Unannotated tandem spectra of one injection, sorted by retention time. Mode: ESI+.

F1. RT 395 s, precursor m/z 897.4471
897.451 (100) / 895.475 (40) / 893.550 (8) / 893.458 (8) / 839.450 (7) / 837.432 (13) / 835.450 (10) / 775.420 (7) / 597.339 (11) / 537.326 (10).

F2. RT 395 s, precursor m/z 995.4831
995.493 (100) / 935.474 (34) / 876.419 (16) / 815.428 (16) / 789.449 (16) / 681.725 (13) / 472.372 (16) / 434.346 (12) / 181.104 (12) / 159.918 (16).

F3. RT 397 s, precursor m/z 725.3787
725.373 (100) / 723.398 (39) / 665.352 (30) / 664.367 (6) / 605.325 (13) / 603.352 (7) / 485.280 (10) / 425.262 (13) / 423.274 (7) / 87.042 (7).

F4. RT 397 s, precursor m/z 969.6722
969.675 (100) / 967.449 (31) / 965.707 (10) / 965.553 (11) / 907.514 (12) / 890.152 (11) / 441.240 (10) / 183.112 (14) / 145.103 (11) / 133.086 (13).

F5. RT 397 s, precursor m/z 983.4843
983.490 (100) / 981.579 (13) / 981.498 (45) / 924.474 (15) / 923.474 (26) / 921.484 (21) / 861.457 (16) / 804.424 (16) / 743.371 (12) / 563.338 (13).

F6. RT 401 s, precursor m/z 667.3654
667.375 (100) / 665.393 (31) / 607.349 (24) / 547.306 (22) / 487.290 (14) / 427.306 (11) / 326.278 (12) / 325.283 (17) / 283.267 (11) / 177.105 (13).

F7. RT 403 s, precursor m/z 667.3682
667.367 (100) / 665.397 (23) / 607.353 (39) / 548.331 (12) / 547.322 (28) / 487.300 (21) / 427.278 (14) / 325.271 (19) / 147.115 (13) / 119.086 (11).

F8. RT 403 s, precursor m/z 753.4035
753.407 (100) / 751.509 (25) / 751.433 (24) / 750.452 (19) / 749.456 (14) / 693.375 (31) / 690.394 (17) / 633.364 (14) / 573.336 (13) / 571.655 (13).

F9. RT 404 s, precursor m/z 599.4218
599.418 (17) / 495.262 (6) / 435.207 (6) / 396.283 (6) / 255.233 (7) / 228.200 (23) / 227.199 (100) / 168.092 (6) / 133.088 (7) / 89.059 (13).

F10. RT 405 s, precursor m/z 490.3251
488.375 (23) / 487.357 (100) / 449.902 (15) / 433.274 (20) / 413.288 (16) / 373.270 (12) / 353.273 (26) / 294.221 (13) / 293.241 (17) / 81.068 (13).

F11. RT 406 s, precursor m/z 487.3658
487.359 (100) / 485.358 (7) / 413.291 (5) / 353.270 (9) / 255.237 (6) / 191.033 (5) / 161.079 (6) / 121.100 (13) / 118.074 (6) / 83.081 (5).

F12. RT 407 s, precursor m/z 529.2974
529.302 (100) / 527.447 (11) / 526.445 (11) / 526.351 (17) / 509.405 (17) / 457.282 (31) / 256.236 (11) / 255.231 (77) / 243.155 (11) / 133.085 (13).

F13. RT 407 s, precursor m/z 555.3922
553.334 (13) / 553.293 (9) / 509.374 (8) / 257.227 (9) / 255.233 (12) / 228.202 (24) / 227.200 (100) / 177.114 (9) / 175.145 (7) / 89.059 (7).

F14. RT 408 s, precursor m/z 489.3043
489.303 (100) / 487.359 (99) / 486.821 (15) / 486.264 (15) / 353.277 (19) / 256.233 (19) / 255.234 (30) / 177.116 (19) / 173.096 (15) / 89.059 (24).

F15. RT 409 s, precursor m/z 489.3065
489.308 (64) / 487.362 (100) / 413.261 (12) / 353.272 (10) / 256.233 (13) / 255.231 (46) / 211.202 (9) / 123.118 (8) / 109.102 (11) / 89.059 (9).

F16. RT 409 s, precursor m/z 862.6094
862.613 (41) / 256.236 (24) / 255.231 (100) / 177.113 (7) / 134.087 (3) / 133.087 (9) / 89.060 (6).

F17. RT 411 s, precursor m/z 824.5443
824.542 (100) / 822.393 (1) / 763.374 (2) / 595.333 (3) / 257.235 (1) / 256.237 (2) / 255.233 (4) / 243.114 (2).

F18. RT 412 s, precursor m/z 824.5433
824.543 (100) / 823.001 (1) / 821.604 (2) / 820.589 (2) / 595.326 (3) / 256.236 (1) / 255.231 (4) / 133.086 (1) / 89.060 (2).

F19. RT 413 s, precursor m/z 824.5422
824.544 (100) / 822.924 (2) / 821.041 (2) / 820.579 (2) / 595.329 (2) / 559.414 (1) / 256.235 (3) / 255.230 (4) / 219.137 (1) / 177.111 (2).

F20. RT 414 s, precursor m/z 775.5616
775.561 (17) / 757.533 (4) / 256.236 (13) / 255.231 (100) / 177.116 (3) / 133.086 (8).

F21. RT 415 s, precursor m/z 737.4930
737.492 (10) / 735.487 (100).

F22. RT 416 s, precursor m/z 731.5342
731.538 (17) / 713.503 (6) / 256.236 (18) / 255.232 (100) / 133.085 (6) / 89.059 (5).

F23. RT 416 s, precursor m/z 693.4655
693.469 (11) / 691.461 (100).

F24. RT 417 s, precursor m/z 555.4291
555.429 (5) / 538.396 (5) / 537.400 (15) / 256.235 (19) / 255.231 (100) / 133.084 (4) / 89.060 (4).

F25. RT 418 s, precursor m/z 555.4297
555.431 (5) / 538.400 (3) / 537.401 (13) / 256.235 (15) / 255.231 (100).

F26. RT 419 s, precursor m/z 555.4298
555.426 (9) / 538.403 (5) / 537.399 (14) / 256.234 (20) / 255.232 (100) / 133.085 (4).

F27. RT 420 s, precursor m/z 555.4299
555.428 (4) / 537.401 (15) / 256.235 (21) / 255.231 (100) / 89.059 (3).

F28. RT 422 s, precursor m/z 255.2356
201.127 (58) / 133.086 (100) / 117.030 (89) / 85.099 (58).

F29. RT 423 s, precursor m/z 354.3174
354.315 (48) / 349.315 (11) / 340.055 (11) / 332.309 (22) / 331.302 (100) / 331.242 (13) / 313.293 (25) / 293.262 (12) / 117.075 (26) / 93.037 (16).

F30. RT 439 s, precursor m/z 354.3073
332.310 (24) / 331.304 (100) / 313.290 (27) / 279.229 (8) / 271.241 (10) / 153.070 (10) / 145.104 (9) / 141.100 (9) / 116.059 (9) / 77.008 (14).

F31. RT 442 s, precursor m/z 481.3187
479.336 (39) / 284.269 (25) / 283.263 (100) / 282.262 (7) / 239.240 (7) / 221.140 (14) / 219.122 (8) / 177.111 (15) / 155.093 (10) / 133.085 (14).

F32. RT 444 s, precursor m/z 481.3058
481.307 (100) / 479.331 (8) / 470.326 (4) / 450.904 (4) / 284.265 (9) / 283.263 (27) / 177.110 (9) / 133.088 (6) / 131.069 (6) / 89.057 (6).

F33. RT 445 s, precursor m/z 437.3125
435.321 (30) / 312.270 (13) / 284.263 (11) / 283.261 (23) / 239.152 (13) / 213.998 (9) / 137.134 (11) / 133.082 (18) / 98.983 (100) / 85.103 (11).

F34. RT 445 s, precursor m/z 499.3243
499.323 (100) / 497.343 (5) / 496.319 (6) / 373.263 (3) / 362.244 (5) / 283.264 (19) / 259.947 (3) / 177.112 (4) / 123.115 (3) / 87.041 (3).

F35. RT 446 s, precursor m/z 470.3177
384.727 (16) / 351.201 (18) / 299.257 (16) / 284.267 (19) / 283.261 (100) / 255.223 (16) / 232.127 (19) / 213.156 (17) / 141.092 (22) / 97.101 (16).

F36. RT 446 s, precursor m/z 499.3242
499.324 (100) / 497.412 (3) / 497.350 (6) / 496.330 (6) / 457.240 (3) / 450.841 (3) / 373.234 (3) / 283.263 (12) / 252.135 (3) / 171.138 (3).

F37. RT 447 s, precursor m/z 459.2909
459.298 (100) / 456.410 (7) / 456.302 (7) / 284.265 (10) / 283.265 (32) / 240.243 (6) / 133.082 (13) / 122.106 (7) / 89.059 (9) / 85.103 (7).

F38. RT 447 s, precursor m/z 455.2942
455.296 (100) / 452.348 (7) / 438.236 (6) / 437.359 (7) / 402.241 (7) / 294.055 (9) / 283.253 (7) / 196.956 (8) / 177.132 (7) / 103.035 (10).

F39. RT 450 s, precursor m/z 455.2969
455.298 (100) / 452.379 (5) / 439.767 (6) / 395.732 (4) / 369.804 (3) / 313.243 (3) / 214.059 (5) / 117.093 (3) / 112.050 (4) / 98.984 (6).

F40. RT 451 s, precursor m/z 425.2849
425.290 (100) / 422.238 (5) / 363.305 (6) / 345.288 (4) / 336.314 (9) / 165.083 (9) / 99.078 (6) / 88.045 (7) / 85.064 (5) / 81.069 (7).

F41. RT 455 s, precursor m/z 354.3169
354.318 (38) / 333.323 (12) / 332.300 (17) / 331.304 (100) / 313.285 (17) / 131.073 (10) / 117.072 (22) / 103.060 (10) / 95.014 (10) / 77.003 (17).

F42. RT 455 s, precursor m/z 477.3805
475.349 (11) / 475.302 (9) / 474.334 (6) / 284.268 (17) / 283.265 (100) / 283.077 (5) / 282.297 (4) / 202.127 (4) / 177.101 (5) / 133.083 (4).

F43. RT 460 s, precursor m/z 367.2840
367.279 (100) / 295.159 (6) / 285.007 (5) / 283.031 (7) / 199.168 (7) / 190.072 (7) / 109.060 (6) / 87.044 (9).

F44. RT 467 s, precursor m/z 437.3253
437.321 (100) / 435.295 (7) / 421.348 (8) / 320.181 (6) / 267.191 (5) / 253.174 (6) / 151.078 (7) / 116.993 (15) / 98.983 (77) / 95.021 (6).

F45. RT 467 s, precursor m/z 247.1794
189.117 (4) / 148.087 (12) / 125.090 (17) / 124.087 (100).

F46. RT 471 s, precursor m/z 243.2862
243.283 (100) / 226.180 (14) / 184.884 (13) / 162.062 (14) / 119.924 (10) / 86.105 (19) / 85.102 (66).

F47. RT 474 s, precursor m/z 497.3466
497.342 (100) / 495.820 (20) / 495.317 (26) / 494.813 (21) / 494.318 (18) / 425.301 (19) / 312.306 (25) / 311.295 (95) / 133.088 (32) / 89.058 (30).

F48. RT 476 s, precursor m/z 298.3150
296.292 (5) / 280.236 (5) / 257.262 (10) / 256.262 (100) / 231.089 (9) / 162.112 (8) / 139.111 (7) / 133.100 (5) / 97.100 (5) / 83.085 (8).

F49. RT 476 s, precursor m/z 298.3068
298.309 (78) / 296.299 (5) / 258.245 (4) / 257.261 (6) / 256.263 (100) / 197.980 (5) / 141.126 (7).

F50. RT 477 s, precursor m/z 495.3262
495.323 (100) / 493.569 (3) / 353.209 (4) / 312.299 (10) / 311.295 (50) / 232.131 (5) / 177.109 (5) / 133.085 (19) / 123.130 (3) / 89.058 (4).

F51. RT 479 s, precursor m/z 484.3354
482.415 (11) / 481.249 (8) / 312.300 (13) / 311.294 (100) / 283.172 (9) / 239.111 (9) / 185.136 (14) / 98.098 (9) / 95.083 (8) / 85.104 (16).

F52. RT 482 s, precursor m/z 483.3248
483.330 (100) / 481.349 (11) / 411.317 (8) / 340.286 (8) / 311.291 (9) / 167.180 (7) / 95.083 (8) / 88.047 (10) / 87.043 (8) / 75.042 (8).

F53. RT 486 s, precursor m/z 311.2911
311.294 (100) / 309.320 (8) / 270.274 (7) / 266.221 (5) / 239.251 (6) / 169.122 (5) / 152.144 (4) / 102.113 (6).

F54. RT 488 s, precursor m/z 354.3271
349.314 (10) / 332.301 (18) / 331.301 (100) / 314.296 (7) / 313.294 (10) / 303.305 (8) / 139.057 (7) / 115.061 (8) / 95.016 (7) / 77.003 (12).

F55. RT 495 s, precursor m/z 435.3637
433.295 (9) / 313.303 (9) / 312.303 (11) / 311.292 (69) / 263.150 (6) / 234.027 (6) / 195.002 (7) / 180.983 (7) / 139.108 (7) / 98.984 (100).

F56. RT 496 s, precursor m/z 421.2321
421.228 (100) / 377.337 (8) / 321.140 (20) / 315.301 (9) / 314.310 (8) / 311.311 (14) / 286.087 (7) / 203.123 (7) / 197.234 (10) / 159.111 (9).

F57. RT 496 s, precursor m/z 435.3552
433.298 (7) / 312.295 (4) / 311.295 (30) / 270.789 (5) / 269.156 (4) / 268.181 (5) / 175.117 (5) / 116.994 (4) / 103.073 (4) / 98.983 (100).

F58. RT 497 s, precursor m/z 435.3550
433.291 (4) / 417.359 (7) / 311.293 (15) / 267.166 (12) / 213.006 (6) / 197.009 (9) / 189.100 (5) / 116.978 (4) / 98.983 (100) / 78.896 (6).

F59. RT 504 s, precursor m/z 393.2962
393.302 (100) / 391.306 (13) / 363.264 (9) / 240.184 (9) / 167.031 (21) / 149.130 (11) / 149.020 (34) / 113.131 (10) / 109.100 (8) / 81.066 (8).

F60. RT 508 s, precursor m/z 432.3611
430.282 (17) / 250.257 (9) / 191.107 (15) / 181.222 (9) / 165.089 (10) / 164.979 (8) / 164.074 (11) / 119.086 (11) / 109.105 (24) / 98.983 (100).

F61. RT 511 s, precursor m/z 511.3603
511.364 (100) / 509.324 (5) / 508.541 (5) / 477.670 (4) / 327.202 (4) / 283.263 (5) / 282.270 (4) / 256.271 (7) / 137.129 (4) / 87.044 (4).

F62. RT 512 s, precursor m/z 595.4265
593.602 (69) / 327.341 (16) / 311.301 (50) / 310.310 (100) / 309.327 (28) / 233.179 (14) / 166.128 (20) / 117.088 (16) / 99.082 (17) / 87.042 (15).

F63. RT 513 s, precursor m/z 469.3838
469.382 (100) / 467.529 (10) / 467.419 (11) / 467.329 (21) / 466.539 (18) / 427.264 (8) / 239.119 (7) / 227.038 (7) / 181.194 (6) / 127.037 (14).

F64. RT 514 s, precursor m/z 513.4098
513.412 (100) / 511.363 (79) / 499.414 (8) / 493.399 (8) / 427.280 (7) / 291.212 (9) / 283.265 (14) / 256.259 (9) / 233.169 (10) / 166.125 (7).

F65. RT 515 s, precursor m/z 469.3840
469.388 (100) / 467.540 (13) / 467.437 (6) / 467.332 (26) / 467.292 (8) / 466.533 (17) / 350.224 (5) / 267.149 (5) / 263.048 (5) / 121.095 (5).

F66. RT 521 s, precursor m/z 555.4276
555.424 (100) / 553.352 (29) / 553.290 (10) / 539.029 (11) / 464.287 (10) / 285.010 (12) / 135.114 (10) / 124.085 (11) / 117.045 (12) / 107.089 (11).

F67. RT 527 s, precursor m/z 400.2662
300.157 (10) / 299.159 (100) / 255.232 (11) / 199.071 (54) / 187.035 (9) / 124.995 (18) / 102.103 (9) / 101.094 (33) / 98.984 (18) / 83.084 (11).

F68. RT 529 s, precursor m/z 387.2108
385.338 (62) / 385.255 (100) / 343.167 (26) / 341.191 (73) / 339.337 (91) / 298.164 (38) / 225.044 (27) / 161.131 (28) / 105.066 (34) / 95.044 (42).

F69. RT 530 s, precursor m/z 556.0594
554.410 (46) / 553.860 (5) / 553.406 (100) / 553.346 (8) / 553.297 (10) / 447.291 (5) / 240.840 (6) / 175.139 (5) / 124.092 (5) / 117.093 (6).

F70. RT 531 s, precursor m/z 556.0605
554.410 (70) / 553.842 (20) / 553.413 (100) / 273.159 (15) / 247.208 (14) / 244.163 (23) / 215.143 (24) / 186.121 (17) / 175.133 (37) / 117.090 (30).

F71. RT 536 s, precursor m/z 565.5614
565.569 (100) / 327.339 (25) / 311.318 (33) / 310.309 (67) / 309.335 (13) / 299.307 (36) / 282.279 (89) / 244.164 (12) / 118.092 (14) / 117.090 (30).

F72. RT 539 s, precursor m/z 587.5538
587.548 (100) / 586.041 (51) / 584.352 (11) / 558.020 (33) / 475.994 (11) / 350.962 (10) / 201.161 (9) / 169.015 (12) / 147.111 (9) / 117.092 (9).

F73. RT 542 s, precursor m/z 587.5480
587.546 (100) / 568.475 (4) / 558.020 (18) / 455.974 (5) / 421.237 (5) / 413.985 (4) / 233.183 (4) / 215.172 (4) / 191.964 (4) / 171.103 (4).

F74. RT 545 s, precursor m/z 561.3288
561.331 (20) / 559.511 (5) / 559.377 (13) / 327.337 (12) / 310.311 (84) / 309.323 (6) / 299.307 (11) / 282.278 (100) / 281.291 (9) / 124.084 (6).

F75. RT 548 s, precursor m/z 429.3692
429.375 (100) / 427.302 (56) / 275.207 (7) / 221.224 (9) / 191.105 (6) / 181.195 (6) / 165.093 (24) / 163.113 (15) / 109.102 (7) / 85.029 (9).

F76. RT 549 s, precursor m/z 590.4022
588.555 (65) / 587.553 (100) / 587.073 (6) / 587.045 (6) / 259.896 (7) / 207.972 (6) / 175.132 (6) / 175.100 (5) / 117.089 (10) / 87.043 (5).

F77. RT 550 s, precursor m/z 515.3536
515.356 (100) / 512.450 (15) / 512.415 (12) / 363.165 (12) / 300.196 (11) / 203.102 (10) / 190.905 (10) / 140.066 (11) / 101.075 (11) / 87.044 (16).

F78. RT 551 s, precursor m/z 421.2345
421.236 (100) / 419.272 (8) / 405.161 (8) / 370.702 (7) / 321.142 (10) / 281.181 (9) / 278.841 (6) / 217.194 (7) / 146.981 (14) / 133.083 (7).

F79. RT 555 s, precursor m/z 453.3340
453.332 (100) / 451.315 (7) / 450.350 (7) / 377.174 (8) / 284.803 (7) / 221.109 (10) / 188.041 (22) / 187.036 (70) / 116.985 (9) / 98.978 (12).

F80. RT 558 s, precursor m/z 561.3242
561.320 (38) / 559.380 (50) / 327.335 (10) / 310.310 (100) / 309.322 (11) / 299.305 (10) / 282.278 (62) / 281.297 (13) / 227.206 (6) / 124.086 (6).

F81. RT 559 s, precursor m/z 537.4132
537.415 (61) / 520.738 (10) / 477.284 (11) / 300.310 (17) / 299.299 (14) / 284.283 (15) / 283.282 (20) / 282.277 (100) / 281.297 (20) / 81.071 (9).

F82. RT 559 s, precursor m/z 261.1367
231.896 (76) / 198.107 (73) / 188.065 (76) / 175.065 (71) / 162.055 (100) / 116.968 (49) / 90.973 (66).

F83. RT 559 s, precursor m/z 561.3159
559.382 (39) / 515.308 (7) / 327.336 (7) / 311.315 (10) / 310.308 (100) / 309.327 (15) / 299.301 (15) / 282.277 (63) / 281.296 (15) / 124.084 (8).

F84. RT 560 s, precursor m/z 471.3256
471.325 (100) / 469.443 (8) / 384.757 (6) / 382.880 (8) / 379.105 (6) / 354.980 (9) / 346.176 (7) / 284.181 (8) / 203.114 (9) / 127.148 (5).

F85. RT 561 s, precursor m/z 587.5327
558.014 (49) / 351.959 (46) / 245.936 (68) / 233.173 (47) / 183.089 (41) / 175.134 (93) / 166.122 (54) / 117.090 (100) / 108.087 (69) / 87.041 (41).

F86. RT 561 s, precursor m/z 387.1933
385.428 (28) / 385.247 (100) / 339.331 (27) / 283.150 (31) / 251.191 (30) / 246.191 (32) / 184.887 (28) / 157.091 (45) / 121.096 (45) / 97.067 (34).

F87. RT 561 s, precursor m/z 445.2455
445.240 (100) / 443.481 (5) / 443.332 (40) / 443.301 (20) / 427.367 (5) / 399.250 (19) / 307.300 (5) / 299.162 (9) / 233.161 (7) / 151.115 (6).

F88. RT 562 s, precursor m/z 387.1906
385.286 (71) / 385.255 (100) / 385.180 (26) / 342.203 (24) / 341.200 (40) / 284.149 (22) / 283.153 (24) / 225.046 (22) / 180.872 (21) / 143.066 (24).

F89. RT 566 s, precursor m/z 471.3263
471.326 (100) / 469.357 (5) / 469.248 (9) / 468.544 (13) / 468.357 (5) / 425.278 (5) / 401.282 (5) / 393.284 (8) / 209.911 (6) / 132.990 (5).

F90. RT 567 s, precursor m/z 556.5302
556.534 (100) / 554.503 (21) / 554.452 (28) / 553.343 (19) / 539.517 (29) / 538.515 (22) / 284.283 (19) / 266.283 (26) / 254.282 (25) / 124.085 (60).

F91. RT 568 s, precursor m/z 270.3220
254.265 (71) / 230.141 (56) / 210.189 (41) / 166.096 (49) / 148.087 (100) / 121.078 (46).

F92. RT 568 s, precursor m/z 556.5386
554.423 (32) / 553.842 (33) / 553.687 (25) / 538.517 (100) / 536.503 (36) / 509.420 (36) / 284.293 (40) / 266.287 (46) / 124.088 (42) / 87.044 (61).

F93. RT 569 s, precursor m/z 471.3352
471.332 (100) / 469.552 (6) / 469.369 (8) / 469.307 (10) / 469.093 (6) / 469.038 (7) / 286.986 (5) / 269.127 (5) / 209.110 (6) / 181.098 (5).

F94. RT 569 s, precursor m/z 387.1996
387.198 (100) / 385.350 (28) / 385.319 (12) / 385.256 (39) / 341.188 (6) / 307.844 (8) / 285.251 (7) / 269.234 (7) / 109.062 (11) / 97.062 (22).

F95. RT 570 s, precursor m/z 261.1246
231.025 (51) / 219.894 (47) / 122.878 (81) / 90.974 (100) / 80.948 (44).

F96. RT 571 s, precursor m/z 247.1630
210.146 (4) / 206.142 (5) / 190.118 (4) / 187.073 (6) / 166.117 (5) / 165.112 (18) / 149.085 (9) / 148.095 (7) / 125.089 (8) / 124.088 (100).

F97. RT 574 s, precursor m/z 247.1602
247.162 (10) / 206.140 (5) / 203.096 (3) / 165.116 (6) / 148.086 (11) / 125.087 (5) / 124.086 (100) / 80.948 (3).

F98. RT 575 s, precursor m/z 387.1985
387.197 (100) / 385.301 (10) / 385.263 (30) / 341.190 (13) / 295.181 (4) / 283.241 (6) / 254.112 (6) / 221.064 (5) / 202.117 (5) / 143.130 (6).

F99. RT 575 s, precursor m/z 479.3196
477.227 (26) / 476.300 (26) / 433.359 (24) / 381.271 (26) / 256.270 (24) / 247.241 (25) / 135.116 (29) / 124.937 (23) / 98.982 (100) / 87.043 (24).

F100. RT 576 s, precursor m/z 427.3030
427.306 (100) / 425.332 (5) / 425.288 (4) / 355.306 (4) / 203.141 (4) / 191.110 (4) / 165.090 (7) / 163.074 (4) / 151.149 (4) / 137.098 (3).

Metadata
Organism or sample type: Homo sapiens
Acquired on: maXis
Preparation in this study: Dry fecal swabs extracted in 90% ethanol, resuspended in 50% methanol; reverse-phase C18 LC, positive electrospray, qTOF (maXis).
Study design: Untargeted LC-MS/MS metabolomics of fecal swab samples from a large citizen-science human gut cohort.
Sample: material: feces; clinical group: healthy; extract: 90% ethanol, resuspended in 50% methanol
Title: AmericanGut3K dataset
